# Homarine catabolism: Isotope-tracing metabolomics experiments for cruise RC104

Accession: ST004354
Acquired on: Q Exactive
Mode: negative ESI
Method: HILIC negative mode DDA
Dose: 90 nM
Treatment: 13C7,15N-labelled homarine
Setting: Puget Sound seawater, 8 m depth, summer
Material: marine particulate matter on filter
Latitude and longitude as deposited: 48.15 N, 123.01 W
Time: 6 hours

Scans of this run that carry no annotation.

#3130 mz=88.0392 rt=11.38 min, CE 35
88.0392=1.00
74.7503=0.01
71.6696=0.02
71.6349=0.02
69.8257=0.02
54.1226=0.01
52.7649=0.02

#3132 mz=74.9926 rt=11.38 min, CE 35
74.9926=1.00
59.9661=0.01

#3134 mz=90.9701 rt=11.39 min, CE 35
90.9702=1.00
87.0711=0.01
82.9033=0.01
74.9896=0.07
50.0024=0.03

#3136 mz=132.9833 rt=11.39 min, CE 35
132.9833=1.00
106.0398=0.03
93.0002=0.10
91.0288=0.04
74.9926=0.08
74.9896=0.03
65.0133=0.03

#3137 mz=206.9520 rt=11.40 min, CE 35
206.9520=1.00
174.9406=0.01
166.9271=0.01
148.9611=0.04
132.9835=0.07
119.0491=0.01
93.9155=0.01
74.9926=0.03

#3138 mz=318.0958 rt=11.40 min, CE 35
291.9240=0.05
265.9440=0.10
256.0957=0.06
226.0483=0.08
206.9520=0.04
197.0215=0.21
182.0585=0.05
171.0058=1.00
152.9951=0.19
125.0001=0.17
96.9686=0.07
78.9579=0.38
61.9873=0.05
60.9919=0.18

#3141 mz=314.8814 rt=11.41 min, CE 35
314.8815=1.00
288.9019=0.60
285.9309=0.04
266.9205=0.24
262.9229=0.06
256.8906=0.06
252.1213=0.03
222.9297=0.66
190.9178=0.04
148.9610=0.05
148.9545=0.03
146.0825=0.03
129.1130=0.03
61.9872=0.05

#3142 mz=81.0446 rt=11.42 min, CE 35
81.0446=1.00
65.0133=0.18
64.0182=0.05

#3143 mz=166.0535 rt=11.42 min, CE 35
166.0536=1.00
154.9679=0.04
124.0505=0.01
122.0317=0.04
121.0285=0.01
97.0396=0.01
94.9797=0.01
90.9703=0.01
82.0397=0.01
80.9640=0.07
80.9157=0.01
79.9562=0.45
66.0085=0.01
61.9871=0.01

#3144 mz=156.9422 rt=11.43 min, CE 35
156.9427=0.06
138.9699=0.02
133.9841=0.02
130.0401=0.04
115.0291=0.01
113.0197=0.01
95.0603=0.05
93.0527=0.13
92.0494=0.02
90.9702=1.00
79.9801=0.01
74.9926=0.07
65.0133=0.02

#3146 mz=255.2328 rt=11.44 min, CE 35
255.2331=1.00
241.9118=0.01
226.9392=0.02
219.0905=0.01
219.0781=0.01
214.9332=0.01
188.9542=0.01
182.0581=0.02
174.9405=0.01
172.9760=0.01
152.9949=0.01
148.9611=0.01
78.9579=0.05
74.9926=0.01

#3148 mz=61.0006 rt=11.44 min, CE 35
60.9919=1.00

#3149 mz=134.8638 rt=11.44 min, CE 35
134.8643=1.00
75.0075=0.01
74.9923=0.01

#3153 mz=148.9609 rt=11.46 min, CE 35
148.9610=1.00
121.0282=0.01
106.0401=0.01
103.1131=0.01
90.9701=0.01
90.9322=0.01
89.0045=0.01
75.9934=0.01
74.9926=0.57

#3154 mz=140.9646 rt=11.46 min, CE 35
140.9650=0.02
93.0334=0.01
75.9934=0.02
74.9926=1.00
63.9612=0.07
63.9533=0.01

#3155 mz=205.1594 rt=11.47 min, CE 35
205.1594=1.00
176.9556=0.01
166.0536=0.01
164.9389=0.01
148.9608=0.01
143.0706=0.01
124.0065=0.01
78.9177=0.02

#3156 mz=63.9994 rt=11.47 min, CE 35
63.9995=0.13
63.9914=1.00
63.9613=0.02

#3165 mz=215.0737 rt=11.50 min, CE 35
215.0737=1.00
192.9512=0.07
188.9539=0.04
174.9405=0.09
149.1156=0.13
148.9610=0.34
147.1000=0.09
144.0082=0.07
143.9998=0.05
142.9964=0.04
93.0528=0.04
74.9927=0.04
66.9649=0.22
65.9571=0.11

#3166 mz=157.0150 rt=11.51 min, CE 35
157.0153=0.25
138.9698=0.03
134.9600=0.01
133.9841=0.02
130.0401=0.05
115.0290=0.01
95.0603=0.07
93.0527=0.14
92.0493=0.04
90.9702=1.00
79.9799=0.02
74.9926=0.07
65.0133=0.02

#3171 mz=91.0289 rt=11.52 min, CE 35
91.0290=1.00
74.9896=0.65
64.0181=0.06
59.9661=0.10
50.0024=0.21

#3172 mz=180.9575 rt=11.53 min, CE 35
180.9573=0.05
158.9754=0.15
156.9832=0.02
152.9949=0.03
152.9703=0.02
140.9647=0.50
137.0236=0.01
124.0066=0.01
93.0334=0.02
80.9156=0.05
78.9578=0.07
78.1133=0.02
74.9926=1.00
61.9871=0.02

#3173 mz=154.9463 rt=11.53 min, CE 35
154.9465=1.00
136.9568=0.01
132.9834=0.03
111.0439=0.01
96.9921=0.02
94.9796=0.02
93.9592=0.01
93.0335=0.01
92.0494=0.51
79.9800=0.05
78.9722=0.04
74.9925=0.01
63.9613=0.01
61.9695=0.01

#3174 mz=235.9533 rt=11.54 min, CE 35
226.9730=0.13
221.1489=0.11
192.1149=0.16
190.9846=0.11
178.0946=0.19
177.0915=0.16
130.9529=0.09
74.9926=0.16
61.9872=1.00

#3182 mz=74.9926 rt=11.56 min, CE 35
74.9926=1.00
59.9661=0.01

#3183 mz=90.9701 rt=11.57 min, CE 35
90.9702=1.00
75.9609=0.01
74.9896=0.08
64.0180=0.01
50.0024=0.02

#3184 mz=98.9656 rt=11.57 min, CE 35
71.9867=0.97
69.0215=1.00

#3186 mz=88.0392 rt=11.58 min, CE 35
88.0392=1.00
69.5632=0.02
65.6950=0.02
64.8163=0.02
50.6197=0.01

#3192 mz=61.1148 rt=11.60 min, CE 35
60.9919=1.00

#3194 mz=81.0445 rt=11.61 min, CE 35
81.0446=1.00
65.0133=0.17
64.0181=0.04

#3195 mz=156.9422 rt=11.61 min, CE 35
156.9426=0.07
133.9841=0.02
130.0401=0.05
115.0291=0.02
95.0602=0.03
93.0527=0.12
92.0494=0.03
90.9702=1.00
79.9799=0.02
74.9926=0.07
65.0133=0.02

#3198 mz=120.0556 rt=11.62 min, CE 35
120.0557=1.00
102.9223=0.02
79.9561=0.05
79.0290=0.05
65.0134=0.04
61.9872=0.21
56.9562=0.02

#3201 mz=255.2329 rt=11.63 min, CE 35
255.2329=1.00
241.9226=0.01
241.9112=0.01
232.9442=0.01
228.9333=0.01
226.9390=0.02
219.0888=0.01
219.0761=0.01
214.9333=0.01
172.9762=0.01
148.9612=0.02
78.9577=0.02
76.9901=0.01
74.9926=0.01

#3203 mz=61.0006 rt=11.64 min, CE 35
60.9919=1.00

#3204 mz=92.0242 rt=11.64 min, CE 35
92.0242=0.83
75.9891=0.04
74.9211=0.03
71.9663=0.03
65.8976=0.04
65.0133=1.00
50.0024=0.05

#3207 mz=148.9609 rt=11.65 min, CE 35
148.9610=1.00
143.9088=0.01
121.0287=0.01
103.9311=0.01
90.9702=0.01
75.9934=0.01
74.9926=0.58

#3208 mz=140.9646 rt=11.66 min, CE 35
114.0085=0.01
93.0333=0.01
77.0545=0.01
75.9933=0.02
74.9926=1.00
63.9613=0.04
63.0139=0.01

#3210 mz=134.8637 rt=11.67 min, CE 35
134.8644=1.00
76.9902=0.01
75.0075=0.01
74.9924=0.01

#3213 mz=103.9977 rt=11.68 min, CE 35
94.4854=0.21
92.5163=0.23
92.1766=0.22
79.9953=0.20
74.7411=0.24
74.6392=0.27
74.3143=0.21
74.2250=0.22
71.5470=0.22
69.6673=0.23
60.3862=0.19
60.0079=1.00
52.6758=0.21
51.6857=0.24

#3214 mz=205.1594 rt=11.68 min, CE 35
205.1594=1.00
189.1279=0.01
179.0192=0.01
164.9326=0.01
148.9609=0.01
143.0704=0.01
76.9902=0.01
74.9925=0.01

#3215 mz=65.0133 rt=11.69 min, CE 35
65.0133=1.00
64.9691=0.01
64.0055=0.02
63.9613=0.01

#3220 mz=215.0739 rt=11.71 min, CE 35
215.0738=1.00
192.9511=0.08
188.9541=0.05
174.9404=0.12
149.1156=0.16
148.9610=0.47
147.0999=0.08
144.0082=0.07
143.9999=0.05
142.9962=0.03
93.0527=0.03
74.9926=0.04
66.9649=0.21
65.9570=0.11

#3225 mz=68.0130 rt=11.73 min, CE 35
68.0130=1.00
65.9972=0.02
61.1115=0.01
57.4865=0.01
54.6913=0.01
50.0024=0.40

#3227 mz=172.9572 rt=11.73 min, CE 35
172.9573=0.39
155.9462=0.02
154.9466=1.00
133.9842=0.01
132.9834=0.34
132.0557=0.02
129.0547=0.12
111.0441=0.03
94.9794=0.02
90.9702=0.20
85.0647=0.02
76.9689=0.03
74.9926=0.16
59.0126=0.03

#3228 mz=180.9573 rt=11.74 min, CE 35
180.9576=0.03
158.9752=0.17
147.8466=0.01
141.9655=0.01
140.9647=0.44
80.9157=0.04
76.9969=0.01
75.9935=0.02
74.9926=1.00
51.9666=0.01

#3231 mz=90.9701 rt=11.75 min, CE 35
90.9702=1.00
80.0443=0.01
78.9170=0.01
74.9896=0.09
50.0024=0.03

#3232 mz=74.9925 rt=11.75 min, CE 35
74.9926=1.00
59.9661=0.01

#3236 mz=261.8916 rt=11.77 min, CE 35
261.8916=1.00
257.9292=0.30
256.7110=0.14
248.9012=0.33
210.8716=0.13
171.2135=0.15
165.0788=0.14
164.0125=0.14
124.9689=0.13
93.9876=0.15
91.8691=0.16
75.9936=0.13
74.9926=0.72
73.9471=0.14

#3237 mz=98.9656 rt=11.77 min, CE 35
74.8923=0.94
65.9119=1.00
56.9751=0.93

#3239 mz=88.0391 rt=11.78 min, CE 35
88.0392=1.00
85.2762=0.07
72.3488=0.08
71.5070=0.09
68.5415=0.06
68.5112=0.09
66.7474=0.07
66.5036=0.07
66.3238=0.06
56.0008=0.06
54.5419=0.07

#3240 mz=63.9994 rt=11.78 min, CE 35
63.9995=0.14
63.9914=1.00
63.9613=0.02

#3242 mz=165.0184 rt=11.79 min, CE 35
165.0188=0.12
149.0087=0.05
122.0318=0.01
121.0284=1.00
93.0001=0.01
90.9702=0.31
82.0398=0.03
79.9561=0.01

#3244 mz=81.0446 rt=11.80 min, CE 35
81.0446=1.00
65.0133=0.15
64.0181=0.05

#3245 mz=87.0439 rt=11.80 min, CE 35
87.0440=1.00
81.6564=0.05
81.5477=0.05
78.1332=0.05
77.3775=0.04
65.8465=0.04
51.3924=0.04

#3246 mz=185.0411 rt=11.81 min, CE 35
168.0145=1.00
158.0717=0.03
158.0355=0.02
150.9072=0.02
144.0558=0.03
141.0912=0.03
141.0033=0.02
140.0195=0.02
129.9987=0.04
111.8647=0.02
81.0596=0.02
74.9927=0.02
65.9582=0.02
65.0134=0.04

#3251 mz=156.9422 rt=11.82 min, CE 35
156.9425=0.06
134.9601=0.01
133.9841=0.02
130.0401=0.05
115.0292=0.02
93.0528=0.12
92.0494=0.02
90.9702=1.00
79.9800=0.01
74.9926=0.07
65.0133=0.02

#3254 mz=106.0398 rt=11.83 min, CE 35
106.0399=1.00
103.9191=0.01
102.9220=0.01
91.9121=0.01
87.9241=0.01
79.0290=0.01
65.0133=0.17
64.0181=0.11
59.9953=0.01

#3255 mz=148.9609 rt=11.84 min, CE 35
148.9610=1.00
121.8446=0.01
115.9004=0.01
106.0399=0.02
90.9701=0.01
90.9324=0.01
75.9935=0.01
74.9926=0.57
65.0133=0.01

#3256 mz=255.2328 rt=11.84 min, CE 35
255.2331=1.00
242.9216=0.01
241.9239=0.01
241.9119=0.01
228.9333=0.01
222.1412=0.01
219.8453=0.06
214.9331=0.01
188.9540=0.01
172.9763=0.01
148.9611=0.02
74.9927=0.01

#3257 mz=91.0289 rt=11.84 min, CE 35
91.0290=1.00
74.9896=0.72
64.0180=0.06
50.0024=0.25

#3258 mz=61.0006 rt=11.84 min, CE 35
60.9919=1.00

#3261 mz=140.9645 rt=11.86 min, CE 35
140.9649=0.02
128.1466=0.01
75.9935=0.01
74.9926=1.00
63.9613=0.06
51.9164=0.01

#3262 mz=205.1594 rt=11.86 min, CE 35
205.1594=1.00
189.1282=0.01
164.9392=0.01
148.9609=0.01
138.9136=0.01
74.9926=0.01
56.9946=0.01

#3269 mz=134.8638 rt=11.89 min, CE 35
134.8643=1.00
132.9831=0.01
117.1296=0.01
94.9971=0.01
77.9606=0.01
77.9093=0.01
76.9902=0.01
75.0076=0.01
74.9926=0.01

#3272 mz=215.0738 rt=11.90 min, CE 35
215.0738=1.00
192.9512=0.09
188.9540=0.05
174.9405=0.12
149.1156=0.14
148.9610=0.48
147.0999=0.09
144.0080=0.05
144.0000=0.06
142.9964=0.04
93.0527=0.04
74.9926=0.04
66.9649=0.21
65.9571=0.11

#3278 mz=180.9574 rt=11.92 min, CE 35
180.9577=0.03
167.9530=0.01
158.9754=0.15
155.8020=0.01
140.9646=0.43
80.9157=0.04
75.9934=0.02
74.9926=1.00

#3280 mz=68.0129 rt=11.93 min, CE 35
68.0130=1.00
65.9974=0.03
65.9896=0.01
60.3813=0.01
58.5668=0.01
53.1238=0.02
50.0024=0.41

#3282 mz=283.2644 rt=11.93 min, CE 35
283.2644=1.00
270.8904=0.03
269.9076=0.02
269.8794=0.02
265.0140=0.01
260.9217=0.01
257.9009=0.03
256.9202=0.01
244.9104=0.02
229.9979=0.02
216.9310=0.03
185.0414=0.01
168.0146=0.04
74.9925=0.02

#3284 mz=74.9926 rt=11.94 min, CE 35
74.9926=1.00
59.9661=0.01

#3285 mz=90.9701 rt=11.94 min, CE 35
90.9702=1.00
75.0343=0.01
75.0260=0.01
75.0175=0.01
74.9896=0.07
73.9917=0.01
56.0873=0.01
50.0024=0.01

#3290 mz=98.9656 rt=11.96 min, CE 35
72.0660=0.93
60.9920=1.00

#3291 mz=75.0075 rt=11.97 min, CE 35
59.9661=1.00

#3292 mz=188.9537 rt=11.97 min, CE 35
188.9539=0.14
174.9406=0.09
149.9620=0.02
148.9610=1.00
147.0668=0.02
132.9834=0.05
127.0752=0.01
90.9702=0.06
74.9926=0.18
56.9946=0.02

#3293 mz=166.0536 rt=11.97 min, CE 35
166.0536=1.00
150.0081=0.01
124.0507=0.01
124.0063=0.06
122.0318=0.11
121.0283=0.02
90.9702=0.01
80.9640=0.04
79.9562=0.48
64.0548=0.01
63.0313=0.01
52.0818=0.01

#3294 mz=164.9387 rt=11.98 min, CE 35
164.9388=0.41
149.0088=0.10
121.0285=1.00
93.0002=0.02
90.9702=0.62
90.9324=0.02
82.0399=0.04
79.9562=0.01

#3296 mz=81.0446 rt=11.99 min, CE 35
81.0446=1.00
65.0133=0.20
64.0181=0.05

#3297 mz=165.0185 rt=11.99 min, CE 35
165.0189=0.14
149.0087=0.09
121.0284=1.00
93.0002=0.02
90.9702=0.63
90.9323=0.02
82.0398=0.04
79.9562=0.03

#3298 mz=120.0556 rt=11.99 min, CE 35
120.0557=1.00
105.0318=0.03
95.9511=0.03
65.0134=0.03
61.9872=0.24

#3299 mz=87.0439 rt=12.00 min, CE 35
87.0440=1.00
85.5018=0.04
85.3439=0.04
81.6662=0.04
81.6339=0.04
81.6278=0.04
81.5578=0.04
71.5963=0.05
71.5870=0.05
68.5627=0.04
59.8870=0.04
59.5293=0.04

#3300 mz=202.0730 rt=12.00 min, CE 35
184.9957=0.18
175.9751=0.10
175.8457=0.08
159.9920=0.19
158.9969=1.00
154.0016=0.09
141.9814=0.13
135.9818=0.11
134.0347=0.12
132.9817=0.08
90.9701=0.17
82.0398=0.08
74.9165=0.10
61.9872=0.43

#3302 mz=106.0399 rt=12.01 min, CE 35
106.0399=1.00
103.9190=0.02
102.9223=0.01
87.9242=0.01
79.0289=0.01
74.9471=0.01
65.9972=0.01
65.0133=0.14
64.0181=0.11
59.9969=0.01
59.9954=0.03
50.9730=0.01

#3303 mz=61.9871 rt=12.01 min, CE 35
61.9952=0.15
61.9872=1.00

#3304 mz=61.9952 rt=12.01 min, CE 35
61.9952=0.15
61.9872=1.00

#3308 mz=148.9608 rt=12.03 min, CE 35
148.9610=1.00
96.0790=0.01
90.9702=0.01
90.9324=0.01
75.9933=0.01
74.9926=0.57

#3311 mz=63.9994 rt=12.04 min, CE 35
63.9995=0.16
63.9914=1.00
63.9612=0.03

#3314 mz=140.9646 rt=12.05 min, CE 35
140.9648=0.01
75.9935=0.03
74.9926=1.00
63.9613=0.05

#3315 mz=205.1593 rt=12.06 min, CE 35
205.1593=1.00
166.0539=0.01
164.9389=0.01
148.9609=0.01
78.9176=0.02
76.9901=0.01
74.9926=0.01
56.9944=0.01

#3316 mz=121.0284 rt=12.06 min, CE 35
121.0284=1.00
94.9919=0.57
93.0333=0.29
65.9973=0.17
61.9871=0.10

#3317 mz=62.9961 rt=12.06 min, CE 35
62.9961=1.00
60.9919=0.01

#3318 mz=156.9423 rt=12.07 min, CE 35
156.9424=0.05
134.9601=0.01
133.9841=0.02
130.0401=0.03
115.0291=0.01
93.0527=0.11
92.0493=0.02
90.9702=1.00
74.9926=0.06
65.0133=0.01

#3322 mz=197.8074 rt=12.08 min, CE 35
185.8045=0.27
171.0667=1.00
158.0584=0.26
141.0008=0.27
129.9834=0.24
120.9208=0.22
101.9489=0.21
93.0334=0.27
65.0133=0.35
61.9872=0.82

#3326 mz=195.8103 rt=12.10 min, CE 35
132.9834=0.40
124.0063=0.39
104.8931=0.21
98.1217=0.25
79.9562=0.46
74.9927=0.99
72.0671=0.23
69.0809=0.26
61.9872=1.00
61.0932=0.21
55.9852=0.23
